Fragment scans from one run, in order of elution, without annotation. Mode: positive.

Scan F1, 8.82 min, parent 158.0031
78.9972 | 107; 97.0076 | 446; 106.9919 | 485;
120.0237 | 16; 125.0025 | 999; 130.0078 | 22;
148.0185 | 31; 158.0029 | 21

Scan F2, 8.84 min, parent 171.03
78.9973 | 104; 97.0077 | 764; 102.0130 | 33;
120.0237 | 460; 130.0081 | 580; 143.0397 | 15;
148.0187 | 999

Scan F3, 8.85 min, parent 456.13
81.0701 | 13; 93.0700 | 8; 107.0857 | 13;
109.0648 | 13; 119.0858 | 15; 133.1013 | 6;
147.0807 | 6; 155.0618 | 17; 161.0965 | 17;
269.1543 | 7; 293.1749 | 6; 366.1674 | 6;
384.1791 | 343; 402.1458 | 13; 420.1557 | 574;
447.3480 | 7; 456.1323 | 999

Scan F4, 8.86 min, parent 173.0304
97.0077 | 28; 99.0033 | 119; 104.0085 | 20;
122.0193 | 679; 132.0036 | 231; 145.0354 | 25;
150.0142 | 999; 173.0302 | 44

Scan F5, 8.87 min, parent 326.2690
80.0498 | 128; 81.0702 | 72; 82.0654 | 409;
83.0858 | 51; 91.0543 | 34; 93.0703 | 55;
94.0653 | 127; 95.0493 | 37; 95.0856 | 48;
97.1013 | 83; 107.0858 | 30; 109.0647 | 23;
109.1014 | 35; 110.0602 | 205; 112.0759 | 110;
119.0858 | 41; 121.1016 | 22; 181.1591 | 327;
272.2383 | 23; 274.9507 | 35; 277.1440 | 26;
278.2482 | 58; 290.2477 | 115; 302.9464 | 249;
303.1402 | 30; 308.2584 | 999; 320.9581 | 98;
326.2707 | 48

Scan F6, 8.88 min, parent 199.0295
78.9972 | 42; 97.0077 | 193; 106.9920 | 445;
125.0025 | 999; 130.0078 | 27; 148.0185 | 43;
158.0030 | 479; 176.0135 | 276

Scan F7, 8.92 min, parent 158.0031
78.9973 | 63; 97.0078 | 461; 106.9921 | 357;
120.0238 | 22; 125.0027 | 999; 130.0085 | 29;
148.0187 | 44; 158.0032 | 17

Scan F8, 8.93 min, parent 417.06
107.0856 | 19; 109.0649 | 20; 109.1015 | 16;
119.0858 | 18; 133.1017 | 17; 149.0237 | 999;
150.0271 | 27; 167.0338 | 20; 177.0550 | 303;
178.9716 | 58; 192.9872 | 22; 194.9663 | 104;
212.9480 | 22; 222.9978 | 138; 225.0441 | 37;
230.9580 | 21; 241.0091 | 38; 243.0546 | 17;
251.0254 | 47; 269.0341 | 70; 283.0757 | 16;
285.0705 | 23; 301.0418 | 22; 307.0491 | 119;
311.0697 | 16; 325.0597 | 66; 326.9868 | 17;
371.0136 | 80

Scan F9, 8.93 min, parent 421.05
105.0341 | 25; 149.0237 | 999; 150.0269 | 31;
177.0549 | 745; 188.9734 | 169; 195.0128 | 29;
203.0294 | 52; 206.9839 | 113; 213.0509 | 54;
217.0049 | 294; 223.0441 | 23; 223.0965 | 33;
229.0092 | 53; 235.0153 | 160; 245.0357 | 125;
251.0755 | 23; 257.0066 | 28; 257.0396 | 120;
263.0466 | 103; 269.0334 | 26; 285.0714 | 178;
287.0674 | 21; 307.0487 | 37; 311.0710 | 48;
313.0664 | 78; 325.0598 | 22; 385.2568 | 52;
393.0520 | 141

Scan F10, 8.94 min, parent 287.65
121.0286 | 10; 149.0236 | 999; 150.0269 | 161;
177.0549 | 518; 178.0583 | 128; 187.0146 | 30;
231.0048 | 750; 232.0080 | 135; 246.0822 | 16;
249.0152 | 203; 250.0186 | 38; 254.0204 | 25;
259.0358 | 275; 260.0392 | 68; 277.0461 | 11

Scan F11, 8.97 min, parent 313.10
99.0034 | 26; 105.0336 | 34; 149.0236 | 999;
169.0244 | 14; 177.0549 | 465; 185.0189 | 12;
187.0348 | 67; 203.0298 | 39; 213.0145 | 31;
213.0503 | 38; 229.0092 | 45; 238.9932 | 26;
239.0496 | 12; 257.0038 | 373; 257.0396 | 93;
280.0199 | 12; 285.0350 | 21

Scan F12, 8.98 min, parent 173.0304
80.9927 | 10; 97.0077 | 28; 99.0033 | 117;
104.0085 | 18; 122.0193 | 679; 132.0036 | 225;
145.0354 | 26; 150.0142 | 999; 173.0302 | 46

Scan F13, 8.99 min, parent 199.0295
78.9972 | 39; 97.0076 | 183; 106.9920 | 433;
125.0025 | 999; 130.0079 | 28; 148.0186 | 41;
158.0030 | 445; 176.0135 | 259

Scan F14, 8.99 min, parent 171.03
78.9973 | 91; 97.0078 | 753; 102.0131 | 31;
120.0238 | 462; 130.0081 | 562; 143.0397 | 15;
148.0187 | 999; 166.0292 | 10

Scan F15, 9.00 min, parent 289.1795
81.0701 | 62; 95.0857 | 92; 107.0854 | 70;
109.0651 | 103; 109.1015 | 59; 121.1013 | 132;
133.1015 | 63; 145.1014 | 65; 147.0811 | 59;
149.0240 | 86; 149.0601 | 534; 149.0965 | 107;
151.0757 | 130; 159.1173 | 62; 173.0963 | 54;
177.0915 | 93; 185.1327 | 55; 187.1119 | 80;
189.1276 | 98; 191.1069 | 227; 192.1150 | 61;
213.1281 | 82; 224.9280 | 61; 229.1238 | 54;
229.1588 | 112; 233.0107 | 56; 271.1696 | 563;
289.1797 | 999

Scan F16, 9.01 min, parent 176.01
78.9973 | 40; 97.0077 | 256; 106.9921 | 380;
120.0237 | 20; 125.0027 | 999; 130.0087 | 43;
138.0343 | 36; 148.0187 | 131; 158.0032 | 229;
166.0293 | 143; 176.0137 | 163

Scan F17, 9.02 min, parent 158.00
78.9972 | 112; 97.0077 | 448; 106.9920 | 489;
120.0236 | 14; 125.0025 | 999; 130.0079 | 21;
148.0185 | 33; 158.0030 | 21

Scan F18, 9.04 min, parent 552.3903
81.0704 | 40; 93.0701 | 33; 95.0494 | 168;
95.0857 | 121; 102.0553 | 47; 107.0863 | 33;
117.0701 | 29; 123.0807 | 62; 135.0804 | 38;
149.8707 | 29; 156.1022 | 45; 191.1074 | 26;
236.1651 | 494; 292.1917 | 136; 310.2019 | 453;
442.6548 | 33; 478.0481 | 35; 478.3554 | 32;
534.3805 | 244; 552.3901 | 999

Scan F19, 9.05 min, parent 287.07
83.0495 | 11; 95.0495 | 11; 95.0856 | 16;
97.0650 | 79; 109.0651 | 49; 123.0804 | 14;
133.1013 | 12; 145.1012 | 18; 149.0237 | 999;
157.1020 | 13; 171.1172 | 13; 173.1323 | 12;
177.0550 | 579; 185.1326 | 15; 187.0153 | 36;
222.9910 | 16; 227.1440 | 21; 231.0049 | 809;
241.0028 | 36; 241.1596 | 14; 245.0781 | 11;
246.0823 | 34; 249.0154 | 252; 254.0211 | 24;
259.0359 | 324; 269.1547 | 17; 269.1903 | 13;
287.0670 | 123

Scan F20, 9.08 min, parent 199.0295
78.9972 | 43; 97.0077 | 187; 106.9920 | 445;
125.0025 | 999; 130.0079 | 28; 148.0185 | 42;
158.0030 | 468; 176.0135 | 266

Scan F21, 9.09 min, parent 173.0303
80.9927 | 12; 97.0077 | 28; 99.0033 | 123;
104.0085 | 20; 122.0193 | 688; 132.0036 | 231;
145.0354 | 27; 150.0142 | 999; 173.0302 | 46

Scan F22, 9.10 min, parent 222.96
149.0235 | 999; 176.9809 | 17; 177.0548 | 220;
178.9713 | 55; 199.9966 | 16; 222.9614 | 125

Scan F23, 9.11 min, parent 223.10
149.0235 | 999; 176.9811 | 16; 177.0548 | 235;
178.9713 | 51; 199.9967 | 15

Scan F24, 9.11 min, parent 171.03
78.9973 | 109; 97.0078 | 789; 102.0131 | 34;
120.0238 | 472; 130.0081 | 574; 143.0398 | 16;
148.0187 | 999

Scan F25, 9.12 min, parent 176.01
78.9973 | 41; 97.0078 | 255; 106.9921 | 375;
120.0237 | 20; 125.0027 | 999; 130.0081 | 34;
138.0343 | 38; 148.0187 | 125; 158.0032 | 228;
166.0293 | 139; 176.0137 | 163

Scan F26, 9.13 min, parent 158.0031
78.9972 | 106; 97.0077 | 448; 106.9920 | 468;
120.0237 | 17; 125.0025 | 999; 130.0078 | 22;
148.0185 | 34; 158.0030 | 22

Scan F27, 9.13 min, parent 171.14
78.9973 | 112; 88.9528 | 10; 89.0711 | 10;
97.0077 | 869; 102.0131 | 34; 120.0237 | 495;
130.0081 | 563; 143.0396 | 17; 148.0187 | 999;
166.0293 | 10; 171.1380 | 50

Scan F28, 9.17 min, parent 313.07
93.0700 | 13; 95.0856 | 18; 99.0034 | 20;
105.0341 | 33; 105.0703 | 12; 107.0857 | 13;
109.1012 | 15; 121.1016 | 15; 133.1014 | 16;
147.1171 | 13; 149.0237 | 999; 169.0244 | 15;
171.1174 | 18; 177.0549 | 480; 187.0349 | 65;
203.0304 | 30; 213.0155 | 31; 213.0501 | 39;
229.0090 | 39; 231.0622 | 12; 238.9921 | 22;
239.0498 | 17; 257.0042 | 375; 257.0399 | 81;
280.0200 | 16; 285.0325 | 27; 295.1689 | 16;
313.0661 | 121

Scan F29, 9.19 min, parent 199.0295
78.9972 | 38; 97.0076 | 180; 106.9919 | 436;
125.0025 | 999; 130.0078 | 29; 148.0185 | 43;
158.0030 | 464; 176.0135 | 262

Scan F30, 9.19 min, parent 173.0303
80.9927 | 11; 97.0077 | 28; 99.0033 | 122;
104.0085 | 20; 122.0193 | 691; 132.0036 | 234;
145.0354 | 28; 150.0142 | 999; 173.0302 | 49

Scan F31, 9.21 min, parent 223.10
149.0235 | 999; 176.9809 | 34; 177.0548 | 224;
178.9713 | 90; 194.9663 | 16; 199.9967 | 32

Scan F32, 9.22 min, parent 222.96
149.0236 | 999; 176.9810 | 33; 177.0549 | 222;
178.9714 | 100; 194.9663 | 17; 199.9968 | 32;
222.9615 | 218

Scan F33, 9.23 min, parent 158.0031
78.9972 | 106; 97.0076 | 445; 106.9919 | 470;
120.0237 | 15; 125.0025 | 999; 130.0078 | 23;
148.0185 | 35; 158.0029 | 22

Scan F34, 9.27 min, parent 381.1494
187.0182 | 10; 197.0395 | 10; 213.0342 | 15;
223.0188 | 20; 225.0342 | 14; 241.0291 | 135;
243.0812 | 84; 251.0132 | 25; 253.1024 | 16;
269.0238 | 136; 269.0959 | 22; 271.1119 | 20;
279.0805 | 68; 281.0964 | 70; 283.0758 | 35;
287.0341 | 65; 297.0912 | 790; 299.1068 | 61;
307.0754 | 155; 325.0866 | 999; 343.0976 | 619;
353.1559 | 17; 381.1484 | 103

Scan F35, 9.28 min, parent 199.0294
78.9972 | 41; 97.0076 | 190; 106.9919 | 451;
125.0025 | 999; 130.0078 | 30; 148.0185 | 45;
158.0029 | 463; 176.0134 | 262

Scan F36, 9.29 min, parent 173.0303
80.9927 | 11; 97.0076 | 28; 99.0033 | 123;
104.0085 | 21; 122.0192 | 685; 132.0036 | 237;
145.0353 | 28; 150.0142 | 999; 173.0301 | 50

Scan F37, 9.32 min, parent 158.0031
78.9972 | 95; 97.0077 | 432; 106.9920 | 456;
120.0237 | 17; 125.0025 | 999; 130.0079 | 23;
148.0186 | 35; 158.0030 | 21

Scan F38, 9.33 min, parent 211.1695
79.0545 | 96; 81.0702 | 481; 83.0858 | 345;
85.0287 | 64; 85.0651 | 72; 91.0544 | 141;
93.0701 | 218; 95.0857 | 999; 97.0650 | 146;
97.1014 | 243; 105.0701 | 136; 107.0857 | 130;
109.1014 | 564; 111.0807 | 100; 119.0858 | 336;
121.1013 | 90; 123.0807 | 62; 123.1171 | 58;
133.1014 | 327; 135.1171 | 92; 137.0963 | 102;
147.1170 | 157; 149.1329 | 113; 151.1485 | 129;
169.1226 | 62; 175.1485 | 640; 193.1591 | 232;
211.1694 | 148

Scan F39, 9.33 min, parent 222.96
149.0236 | 999; 176.9809 | 55; 177.0549 | 226;
177.1638 | 14; 178.9714 | 130; 194.9664 | 22;
194.9915 | 10; 199.9967 | 51; 222.9614 | 294

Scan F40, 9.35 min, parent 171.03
78.9973 | 100; 97.0077 | 753; 102.0130 | 31;
120.0237 | 466; 130.0081 | 575; 143.0397 | 19;
148.0186 | 999; 166.0291 | 11

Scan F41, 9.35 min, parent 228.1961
79.0545 | 48; 81.0701 | 414; 83.0858 | 367;
85.0650 | 62; 91.0544 | 53; 93.0700 | 128;
95.0857 | 999; 97.0650 | 94; 97.1013 | 293;
105.0701 | 73; 107.0857 | 79; 109.1014 | 675;
111.0806 | 110; 111.1170 | 46; 119.0857 | 194;
121.1013 | 58; 123.0805 | 53; 123.1170 | 81;
133.1014 | 232; 135.1170 | 81; 137.0963 | 97;
147.1170 | 137; 149.1328 | 76; 151.1484 | 122;
175.1484 | 785; 193.1590 | 323; 211.1696 | 96;
228.1963 | 143

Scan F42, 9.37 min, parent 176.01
78.9973 | 42; 97.0078 | 266; 106.9921 | 370;
120.0238 | 20; 125.0027 | 999; 130.0081 | 35;
138.0344 | 44; 148.0188 | 143; 158.0032 | 220;
166.0294 | 170; 176.0137 | 166

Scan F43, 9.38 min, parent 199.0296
78.9972 | 41; 97.0077 | 192; 106.9920 | 450;
125.0025 | 999; 130.0079 | 31; 148.0186 | 47;
158.0030 | 486; 176.0135 | 271

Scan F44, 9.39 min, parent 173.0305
80.9927 | 11; 97.0077 | 27; 99.0033 | 120;
104.0086 | 20; 122.0193 | 688; 132.0036 | 240;
145.0354 | 28; 150.0143 | 999; 173.0302 | 50

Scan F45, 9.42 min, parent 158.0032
78.9972 | 98; 97.0076 | 451; 106.9919 | 463;
120.0237 | 20; 125.0025 | 999; 130.0078 | 29;
148.0185 | 44; 158.0029 | 21

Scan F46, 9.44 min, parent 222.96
149.0236 | 999; 176.9809 | 71; 177.0549 | 217;
178.9714 | 145; 194.9664 | 23; 194.9914 | 15;
199.9968 | 72; 222.9615 | 350

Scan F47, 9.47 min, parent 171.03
78.9973 | 97; 97.0078 | 749; 102.0131 | 34;
120.0238 | 459; 130.0081 | 570; 143.0397 | 18;
148.0187 | 999; 166.0293 | 13

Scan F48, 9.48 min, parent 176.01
78.9973 | 41; 97.0078 | 257; 106.9921 | 367;
120.0238 | 21; 125.0027 | 999; 130.0081 | 36;
138.0343 | 52; 148.0187 | 161; 158.0032 | 221;
166.0294 | 197; 176.0137 | 170

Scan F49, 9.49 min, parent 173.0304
80.9927 | 11; 97.0076 | 28; 99.0033 | 119;
104.0085 | 19; 122.0192 | 688; 132.0036 | 235;
145.0354 | 29; 150.0142 | 999; 173.0302 | 50

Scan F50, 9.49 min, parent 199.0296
78.9972 | 44; 97.0077 | 190; 106.9920 | 454;
125.0025 | 999; 130.0078 | 31; 148.0185 | 48;
158.0030 | 480; 176.0135 | 271

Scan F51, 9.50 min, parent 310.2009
81.0702 | 24; 91.0540 | 16; 93.0700 | 24;
95.0856 | 24; 105.0700 | 11; 107.0855 | 26;
119.0857 | 24; 121.1012 | 24; 125.0194 | 20;
131.0857 | 24; 133.1010 | 23; 135.0807 | 11;
135.1175 | 11; 145.1018 | 24; 149.0963 | 131;
159.1172 | 76; 163.1121 | 45; 169.0452 | 27;
177.0911 | 22; 187.1490 | 46; 191.1069 | 249;
222.9619 | 35; 233.1541 | 110; 265.1801 | 999;
275.2012 | 11; 292.2625 | 27; 293.1742 | 58;
310.2022 | 22

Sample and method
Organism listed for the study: Pseudonitzschia
Acquired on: Q-Exactive
Setting: coastal seawater site
Material: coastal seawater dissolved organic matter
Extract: unfiltered
Project: Pseudonitzschia Metabolomes
Tags: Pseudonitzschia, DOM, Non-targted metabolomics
